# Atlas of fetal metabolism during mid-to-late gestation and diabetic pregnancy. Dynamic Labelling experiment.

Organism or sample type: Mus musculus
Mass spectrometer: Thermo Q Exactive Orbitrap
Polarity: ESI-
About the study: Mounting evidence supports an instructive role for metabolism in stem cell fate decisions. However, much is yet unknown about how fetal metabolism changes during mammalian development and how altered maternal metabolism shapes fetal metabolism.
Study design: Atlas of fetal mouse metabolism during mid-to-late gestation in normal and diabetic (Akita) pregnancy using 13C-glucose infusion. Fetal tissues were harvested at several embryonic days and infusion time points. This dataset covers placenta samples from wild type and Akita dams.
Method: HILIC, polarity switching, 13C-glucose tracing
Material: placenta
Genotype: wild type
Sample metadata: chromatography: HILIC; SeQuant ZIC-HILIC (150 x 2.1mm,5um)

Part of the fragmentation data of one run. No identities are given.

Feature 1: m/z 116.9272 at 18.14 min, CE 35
<pre>
73.028[4]
99.924[20]
116.927[100]
</pre>

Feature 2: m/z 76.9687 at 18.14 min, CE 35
<pre>
58.971[1]
59.966[1]
76.969[100]
</pre>

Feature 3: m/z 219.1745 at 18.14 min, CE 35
<pre>
101.947[1]
219.175[100]
</pre>

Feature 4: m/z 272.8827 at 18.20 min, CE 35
<pre>
116.927[100]
254.872[4]
254.920[6]
272.884[6]
</pre>

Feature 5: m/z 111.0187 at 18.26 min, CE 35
<pre>
111.007[22]
111.019[100]
111.044[42]
111.090[20]
</pre>

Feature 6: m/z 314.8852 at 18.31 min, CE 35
<pre>
274.893[13]
296.874[88]
314.885[100]
</pre>

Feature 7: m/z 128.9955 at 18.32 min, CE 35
<pre>
58.992[92]
68.994[72]
72.930[5]
85.028[14]
85.064[9]
128.996[100]
</pre>

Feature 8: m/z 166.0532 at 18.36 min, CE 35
<pre>
79.956[37]
80.964[3]
166.053[100]
</pre>

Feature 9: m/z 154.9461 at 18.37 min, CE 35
<pre>
76.969[1]
136.935[1]
136.948[2]
154.946[100]
</pre>

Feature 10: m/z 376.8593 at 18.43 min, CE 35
<pre>
166.053[37]
202.058[10]
269.930[10]
336.866[30]
343.379[15]
354.876[12]
376.860[100]
</pre>

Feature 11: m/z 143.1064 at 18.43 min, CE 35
<pre>
78.999[3]
99.044[6]
99.080[4]
118.044[3]
143.106[100]
</pre>

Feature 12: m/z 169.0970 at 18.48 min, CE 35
<pre>
71.013[8]
100.134[4]
125.096[9]
159.879[3]
169.097[100]
</pre>

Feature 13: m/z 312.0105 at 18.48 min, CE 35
<pre>
79.956[9]
166.053[100]
275.890[5]
</pre>

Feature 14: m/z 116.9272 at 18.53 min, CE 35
<pre>
73.028[2]
99.924[21]
116.927[100]
</pre>

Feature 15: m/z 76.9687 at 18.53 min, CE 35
<pre>
58.971[2]
76.969[100]
</pre>

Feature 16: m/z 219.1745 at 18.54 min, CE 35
<pre>
104.143[1]
219.175[100]
</pre>

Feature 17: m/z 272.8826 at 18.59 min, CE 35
<pre>
116.927[100]
254.918[5]
272.884[5]
</pre>

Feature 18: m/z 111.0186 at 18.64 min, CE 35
<pre>
57.847[23]
73.632[27]
82.722[24]
111.018[100]
</pre>

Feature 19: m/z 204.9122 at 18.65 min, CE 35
<pre>
56.994[63]
59.984[17]
114.963[24]
192.180[8]
204.912[100]
</pre>

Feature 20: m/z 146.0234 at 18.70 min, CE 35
<pre>
56.794[57]
61.987[90]
71.553[58]
80.355[65]
81.412[68]
87.007[100]
99.810[64]
119.312[79]
</pre>

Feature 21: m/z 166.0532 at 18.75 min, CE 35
<pre>
79.956[34]
80.964[3]
166.053[100]
</pre>

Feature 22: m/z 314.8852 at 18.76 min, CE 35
<pre>
274.893[7]
296.874[78]
314.885[100]
</pre>

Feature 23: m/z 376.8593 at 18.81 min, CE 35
<pre>
55.969[9]
78.075[12]
99.022[11]
166.053[31]
336.867[37]
340.031[13]
354.879[27]
355.318[14]
358.848[15]
376.862[100]
</pre>

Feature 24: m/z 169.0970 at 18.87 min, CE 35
<pre>
71.012[5]
125.096[8]
169.097[100]
</pre>

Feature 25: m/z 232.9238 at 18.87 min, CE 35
<pre>
196.905[4]
214.911[54]
214.926[100]
232.922[54]
</pre>

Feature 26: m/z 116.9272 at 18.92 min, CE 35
<pre>
73.028[2]
99.924[21]
116.927[100]
</pre>

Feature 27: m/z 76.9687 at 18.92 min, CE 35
<pre>
58.971[2]
59.966[1]
76.969[100]
</pre>

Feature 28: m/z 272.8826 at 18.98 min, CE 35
<pre>
116.927[100]
254.873[5]
254.920[6]
272.885[7]
</pre>

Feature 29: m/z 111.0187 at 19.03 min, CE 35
<pre>
54.575[14]
59.775[17]
64.655[15]
83.307[16]
91.185[23]
111.019[100]
</pre>

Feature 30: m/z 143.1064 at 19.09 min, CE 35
<pre>
53.924[3]
59.072[2]
74.890[3]
93.856[3]
99.044[5]
106.929[3]
143.106[100]
</pre>
